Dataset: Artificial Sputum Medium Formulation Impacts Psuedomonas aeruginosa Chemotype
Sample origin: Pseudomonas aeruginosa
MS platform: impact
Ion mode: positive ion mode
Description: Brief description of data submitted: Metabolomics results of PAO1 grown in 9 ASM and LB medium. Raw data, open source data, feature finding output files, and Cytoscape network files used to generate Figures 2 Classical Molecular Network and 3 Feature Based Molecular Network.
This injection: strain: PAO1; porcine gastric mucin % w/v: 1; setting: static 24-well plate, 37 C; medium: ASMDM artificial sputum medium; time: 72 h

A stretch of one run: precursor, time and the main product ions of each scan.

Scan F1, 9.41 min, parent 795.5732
strong (>30%): 146.981 184.072 782.565
medium (5-30%): 783.569 723.489 735.495 599.499 611.500 749.508 795.575 625.518 751.523 739.469 653.547

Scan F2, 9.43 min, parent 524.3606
strong (>30%): 524.359
medium (5-30%): 522.597 197.080 155.110 261.167 109.099
weak (<5%): 153.128 487.322 121.066 263.237 413.173 389.247 486.296 297.170

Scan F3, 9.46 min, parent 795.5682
strong (>30%): 184.072 146.981 782.563
medium (5-30%): 783.568 739.466 625.513 795.566 723.491 653.548 611.500 735.491 599.497 162.953 749.501

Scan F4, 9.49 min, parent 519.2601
strong (>30%): 519.259
medium (5-30%): 260.164 261.165 207.055
weak (<5%): 236.090 500.368 517.418 449.158 169.123 251.044 348.227 211.085 287.172 270.188

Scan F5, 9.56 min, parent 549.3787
strong (>30%): 549.380
medium (5-30%): 407.277 547.387 264.269 260.169 288.195 335.220 298.347 237.145 379.249 380.255 173.156 165.088 174.158

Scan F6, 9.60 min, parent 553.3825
strong (>30%): 553.382
medium (5-30%): 551.633
weak (<5%): 551.385 550.630 264.268 265.274 236.095 173.156 225.063 115.112 79.054 367.170 257.144 276.238

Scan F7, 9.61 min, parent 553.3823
strong (>30%): 553.382
medium (5-30%): 551.632
weak (<5%): 551.389 173.153 550.629 264.268 115.110 207.062 496.295 270.282 298.346 135.112 313.175 286.180

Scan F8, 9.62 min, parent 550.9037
strong (>30%): 549.378 407.277
medium (5-30%): 264.267 173.153 408.286 307.188 379.248 335.220 548.619
weak (<5%): 115.111 265.180 380.248 284.170 307.107

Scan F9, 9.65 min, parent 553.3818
strong (>30%): 553.382 551.630
medium (5-30%): 264.268
weak (<5%): 550.623 551.383 497.278 551.326 307.108 252.267 511.293 236.091 173.156 363.176 339.282

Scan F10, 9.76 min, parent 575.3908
strong (>30%): 575.391
medium (5-30%): 405.259 433.291 335.220
weak (<5%): 406.265 263.164 434.294 387.248 361.237 336.220 519.263 165.087 497.342 211.085

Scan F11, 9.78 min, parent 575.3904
strong (>30%): 575.390
medium (5-30%): 433.293 405.258 434.294 335.218 263.159 387.251 519.260
weak (<5%): 406.266 336.224 211.129 353.231 361.235 435.296

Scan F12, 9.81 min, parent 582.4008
strong (>30%): 582.400
weak (<5%): 173.152 526.899 525.897 260.166 523.899 117.089 115.112 430.281 562.385 254.134 313.916 182.090

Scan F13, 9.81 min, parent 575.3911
strong (>30%): 575.389 433.290 233.111
medium (5-30%): 335.218 434.300 377.191 173.153 115.110 519.260 405.258 175.137 403.242 353.227 573.440

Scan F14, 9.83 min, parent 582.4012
strong (>30%): 582.401
weak (<5%): 173.153 115.111 81.032 302.176 174.158 260.163 580.388 227.121

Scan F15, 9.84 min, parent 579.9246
strong (>30%): 173.154 115.111
medium (5-30%): 59.047 174.158 369.261 311.223 485.357 117.091 214.151 296.294 99.079 286.183 446.315 505.338

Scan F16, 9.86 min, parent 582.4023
strong (>30%): 582.401
weak (<5%): 173.153 185.133 115.111 81.030

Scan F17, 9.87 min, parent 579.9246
strong (>30%): 115.111 174.157 173.153
medium (5-30%): 231.195 369.261 158.197 525.896 545.369 497.266 296.268 563.378 447.299 578.402 413.793

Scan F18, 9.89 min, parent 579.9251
strong (>30%): 173.153 115.110 185.133 487.326 214.159 575.477 520.260 117.091 526.896 179.105 81.030 311.216 577.520 115.074

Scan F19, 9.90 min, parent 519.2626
strong (>30%): 519.261 240.138
medium (5-30%): 260.167
weak (<5%): 241.142 261.169 307.115 209.073 268.169 517.376 183.069 263.248 501.297 517.337 169.077

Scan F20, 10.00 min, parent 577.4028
strong (>30%): 577.403
medium (5-30%): 407.275 363.248 435.309
weak (<5%): 408.274 237.144 193.119 335.220 379.243 575.404 389.265 436.310 319.178 390.270

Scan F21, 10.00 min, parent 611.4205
strong (>30%): 611.419
weak (<5%): 334.103 529.891 312.123 286.179 173.152 283.265 545.900 527.898 530.890 335.107 225.064 115.111 547.897

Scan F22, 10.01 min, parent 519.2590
strong (>30%): 519.257
medium (5-30%): 260.164
weak (<5%): 363.170 517.372 242.152 364.176 232.132 195.096 258.149 240.135 225.066 259.149 469.282 470.287

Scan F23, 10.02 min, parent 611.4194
strong (>30%): 611.420
weak (<5%): 334.103 288.194 312.122 286.183 527.891 173.155 529.888 530.894 115.112 609.399 609.629 225.061

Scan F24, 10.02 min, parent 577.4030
strong (>30%): 577.404 407.276
medium (5-30%): 363.249 435.307 379.245 364.256 575.499
weak (<5%): 237.146 575.409 408.283 107.083 519.260 436.317 417.288

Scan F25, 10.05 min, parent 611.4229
strong (>30%): 611.423
weak (<5%): 312.124 334.105 288.195 529.893 173.153 530.894 117.090 547.908 527.897

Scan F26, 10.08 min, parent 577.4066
strong (>30%): 577.406
medium (5-30%): 407.277 335.220 408.280 435.308 363.248
weak (<5%): 265.175 237.148 210.077 575.501 575.411 211.089 165.089 260.167

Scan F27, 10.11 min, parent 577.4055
strong (>30%): 577.404 435.307
medium (5-30%): 436.309 335.220 407.275 389.265
weak (<5%): 211.085 265.174 408.278 296.201 109.101 437.316 575.359 183.096

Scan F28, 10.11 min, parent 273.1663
strong (>30%): 273.166
medium (5-30%): 175.064 232.065 146.062 186.058 172.077 174.052 271.183 134.063 159.067 256.133 163.124 215.109 171.068

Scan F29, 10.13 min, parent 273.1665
strong (>30%): 273.167
medium (5-30%): 175.062 256.129 188.069 241.246 172.070 232.055 70.064 159.065 106.065 215.128 187.062 189.077 133.052

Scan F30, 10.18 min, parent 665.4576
strong (>30%): 665.458
medium (5-30%): 523.359 353.230 477.318 335.218 505.350 307.187 325.196 381.261 495.330 478.319
weak (<5%): 363.249 524.368 506.346

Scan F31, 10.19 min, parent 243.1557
strong (>30%): 243.157 159.068
medium (5-30%): 145.049 160.066 188.106 107.087 172.076 86.096 198.105

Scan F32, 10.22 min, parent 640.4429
strong (>30%): 640.443
weak (<5%): 173.154 115.110 288.189 166.098 561.413 171.114 638.401 153.125 59.051 445.304

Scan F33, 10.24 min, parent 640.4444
strong (>30%): 640.445
weak (<5%): 174.157 173.154 117.090 429.282 231.194 371.243 115.112

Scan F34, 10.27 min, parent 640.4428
strong (>30%): 640.443
weak (<5%): 173.155 115.111 231.195 233.189

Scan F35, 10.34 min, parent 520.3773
strong (>30%): 260.164
medium (5-30%): 268.169 261.167 258.150 240.138 269.173 518.439
weak (<5%): 520.383 162.055 183.068 211.093 285.169

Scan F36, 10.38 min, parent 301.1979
strong (>30%): 301.198
medium (5-30%): 240.232 175.060 223.168 109.101 174.061 161.135 102.063

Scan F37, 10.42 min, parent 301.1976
strong (>30%): 301.198
medium (5-30%): 255.157 174.056 219.179
weak (<5%): 240.235 117.067 159.113 122.083 146.059 285.300

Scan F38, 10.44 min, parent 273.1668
strong (>30%): 273.166
medium (5-30%): 175.064 147.067 256.131 159.066 188.069 231.121 147.146 170.965 231.088 215.101 211.098

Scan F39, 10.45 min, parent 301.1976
strong (>30%): 301.198
medium (5-30%): 259.113 142.104 240.228 171.068 255.167 189.166 299.225 125.060 203.055 226.087 285.297 124.083 160.120

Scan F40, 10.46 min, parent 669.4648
strong (>30%): 669.465
weak (<5%): 260.164 173.155 115.112 197.073 231.193 117.091

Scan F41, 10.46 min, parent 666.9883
strong (>30%): 173.152 115.111
medium (5-30%): 117.090 231.198 429.281 232.200 174.159 387.278 664.460 214.158 185.138 260.166 619.447 171.143

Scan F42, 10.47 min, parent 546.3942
strong (>30%): 260.165
medium (5-30%): 284.165 261.168 268.169 159.066 285.167
weak (<5%): 269.178 160.078 294.186

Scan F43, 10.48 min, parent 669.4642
strong (>30%): 669.464
weak (<5%): 173.152 115.113 231.197 487.327 214.153

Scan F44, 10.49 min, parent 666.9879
strong (>30%): 173.153 115.111 231.196 117.091 214.158
medium (5-30%): 185.131 260.162 81.031 387.276 289.237 487.327 543.385 664.466 233.178

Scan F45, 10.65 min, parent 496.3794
strong (>30%): 260.166
medium (5-30%): 232.134 261.169

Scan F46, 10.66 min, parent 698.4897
strong (>30%): 698.489
weak (<5%): 173.152 231.195 185.133 115.113 117.092 289.235 243.175 260.163

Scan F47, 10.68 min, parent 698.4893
strong (>30%): 698.488
weak (<5%): 173.153 115.112 231.196

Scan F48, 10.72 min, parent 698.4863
strong (>30%): 698.484
weak (<5%): 173.153 115.112 696.504 214.155

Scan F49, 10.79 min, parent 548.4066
strong (>30%): 286.178
medium (5-30%): 287.183
weak (<5%): 288.190 548.411 260.165

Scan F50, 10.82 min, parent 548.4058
strong (>30%): 286.178
medium (5-30%): 287.182 260.162 288.193
weak (<5%): 548.403 162.056 307.142

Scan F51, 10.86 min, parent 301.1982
strong (>30%): 301.198
medium (5-30%): 212.236 175.065 284.163 243.123 227.097
weak (<5%): 184.073 133.054

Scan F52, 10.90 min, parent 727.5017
strong (>30%): 727.501
medium (5-30%): 725.534
weak (<5%): 685.434 686.433 173.151 214.155 115.114 185.134 240.152 59.051 724.977 659.765 243.176 231.193

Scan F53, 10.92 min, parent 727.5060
strong (>30%): 727.504
weak (<5%): 685.428 725.545 115.111 686.439 173.154 185.133 117.091 725.599

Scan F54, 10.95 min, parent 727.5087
strong (>30%): 727.508
weak (<5%): 173.154 685.441 214.156 115.110 231.198 686.427

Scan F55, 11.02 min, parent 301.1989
strong (>30%): 301.197
medium (5-30%): 257.140 186.093 240.234 71.067 175.056 146.062 215.087

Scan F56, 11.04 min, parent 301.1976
strong (>30%): 301.198
medium (5-30%): 172.076 159.116 240.232 107.081 178.050

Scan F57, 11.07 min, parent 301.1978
strong (>30%): 301.199
medium (5-30%): 117.068 255.155 240.272 176.077 146.067 142.084
weak (<5%): 243.209

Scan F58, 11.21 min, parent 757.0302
strong (>30%): 757.029
weak (<5%): 184.069 755.526 173.154 86.096

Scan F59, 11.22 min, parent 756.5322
strong (>30%): 756.530
weak (<5%): 173.153 185.137 117.089 115.113 289.243 231.198 754.497 530.902 184.072 446.311

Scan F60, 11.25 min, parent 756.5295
strong (>30%): 756.529
weak (<5%): 173.156 233.179 115.111 231.193 754.344

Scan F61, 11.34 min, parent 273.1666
strong (>30%): 273.167
medium (5-30%): 159.114 159.067 172.075 228.171 188.074 256.262
weak (<5%): 129.064 216.137 234.071 254.122

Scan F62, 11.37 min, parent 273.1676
strong (>30%): 273.167
medium (5-30%): 232.061 175.064 88.076 230.141
weak (<5%): 234.066 174.056 202.081

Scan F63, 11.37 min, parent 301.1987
strong (>30%): 301.199
medium (5-30%): 240.234 155.069 127.035 118.073 117.072
weak (<5%): 159.118

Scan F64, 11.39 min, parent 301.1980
strong (>30%): 301.199
medium (5-30%): 284.137 188.077 299.344 95.087
weak (<5%): 217.124

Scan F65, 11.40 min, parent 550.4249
strong (>30%): 286.179 288.195
medium (5-30%): 287.183 289.198
weak (<5%): 268.168 298.346 550.426 270.182 260.164 159.068 261.169

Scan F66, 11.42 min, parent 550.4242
strong (>30%): 286.179 288.196
medium (5-30%): 287.183 289.199 268.170 550.428
weak (<5%): 260.167 174.055 258.149

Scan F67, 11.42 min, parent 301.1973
strong (>30%): 301.198
medium (5-30%): 130.079 217.107 240.223 299.346
weak (<5%): 219.198 258.153

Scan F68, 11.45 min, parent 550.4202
strong (>30%): 288.193
medium (5-30%): 286.177 289.196
weak (<5%): 260.160 287.181 290.199 363.365

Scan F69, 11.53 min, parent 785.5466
strong (>30%): 785.546
weak (<5%): 783.585 81.030 463.275 158.126 479.193 101.092 206.091

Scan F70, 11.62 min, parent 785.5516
strong (>30%): 785.549
weak (<5%): 173.154 184.070 115.113 783.584 214.160 118.091 323.146 578.532 781.143 783.692 501.357

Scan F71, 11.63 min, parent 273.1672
strong (>30%): 273.166
medium (5-30%): 159.065

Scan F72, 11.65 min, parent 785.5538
strong (>30%): 785.550
weak (<5%): 184.071 777.971 117.089 173.155 783.591 768.305 725.423 125.002 290.242 783.663 388.780 783.324 118.094

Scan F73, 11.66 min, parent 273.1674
strong (>30%): 273.167
medium (5-30%): 232.063 188.072
weak (<5%): 125.057 159.068 144.993

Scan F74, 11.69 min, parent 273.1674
strong (>30%): 273.167
medium (5-30%): 232.061 144.993 188.074 159.072 150.060

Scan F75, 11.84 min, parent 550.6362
strong (>30%): 550.635
medium (5-30%): 286.183
weak (<5%): 296.200 167.031 247.096 317.127 404.322 548.618 186.092 296.342 135.117 195.125 248.107 257.138

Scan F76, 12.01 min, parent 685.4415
strong (>30%): 685.441
weak (<5%): 311.149 197.082 109.100 254.049

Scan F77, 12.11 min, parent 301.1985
strong (>30%): 301.195
medium (5-30%): 117.068 91.056 118.072 99.077 112.049

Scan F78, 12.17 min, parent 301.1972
strong (>30%): 301.198
medium (5-30%): 197.114 257.744 282.071 147.079 241.237 159.119

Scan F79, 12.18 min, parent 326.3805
strong (>30%): 326.380
medium (5-30%): 186.222
weak (<5%): 266.211 187.226 184.211 119.090 85.100 229.111 123.076 195.096 123.045

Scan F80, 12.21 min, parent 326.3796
strong (>30%): 326.380
medium (5-30%): 186.222
weak (<5%): 286.991 245.960 187.226 184.204 123.081 203.180 197.118 123.043 229.105 307.287 141.070 118.126

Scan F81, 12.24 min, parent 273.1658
strong (>30%): 273.166
medium (5-30%): 232.061 159.063 173.090 188.106 230.146
weak (<5%): 174.077 191.010

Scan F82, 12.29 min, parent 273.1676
strong (>30%): 273.168
medium (5-30%): 232.059 146.058
weak (<5%): 149.071 159.070 216.179 255.221 197.113 162.105 174.070

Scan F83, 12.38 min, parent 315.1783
strong (>30%): 315.180
medium (5-30%): 232.061 185.081 313.227 186.220 182.084
weak (<5%): 123.942 232.127 116.109 256.077

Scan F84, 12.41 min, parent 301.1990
strong (>30%): 301.199
medium (5-30%): 157.087 197.116 188.154 217.106 299.185 159.122
weak (<5%): 117.071 189.082

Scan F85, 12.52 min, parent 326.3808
strong (>30%): 326.380
medium (5-30%): 186.223
weak (<5%): 157.086 243.157 286.992 193.084 184.203 187.224 123.043 184.066 225.149 181.101 139.039 212.002

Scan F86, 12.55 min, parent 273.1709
strong (>30%): 232.065 273.171
medium (5-30%): 144.993 148.088 159.066 160.078
weak (<5%): 130.065 175.020 104.995 163.038 80.950 135.004 215.129 70.064

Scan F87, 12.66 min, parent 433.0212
strong (>30%): 104.996 187.002
medium (5-30%): 269.008
weak (<5%): 105.999

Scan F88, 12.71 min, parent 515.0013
strong (>30%): 186.993 104.991 268.995
medium (5-30%): 187.996
weak (<5%): 269.999

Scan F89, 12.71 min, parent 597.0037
strong (>30%): 186.993 268.995 104.991
medium (5-30%): 269.998
weak (<5%): 187.996

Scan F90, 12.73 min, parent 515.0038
strong (>30%): 186.993 104.991 268.996
medium (5-30%): 187.997
weak (<5%): 270.000

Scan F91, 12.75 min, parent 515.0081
strong (>30%): 186.995 104.992 268.999
weak (<5%): 187.998 270.001

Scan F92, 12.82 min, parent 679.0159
strong (>30%): 268.999 186.996
medium (5-30%): 104.992 433.005 270.003 351.004
weak (<5%): 210.049 515.008
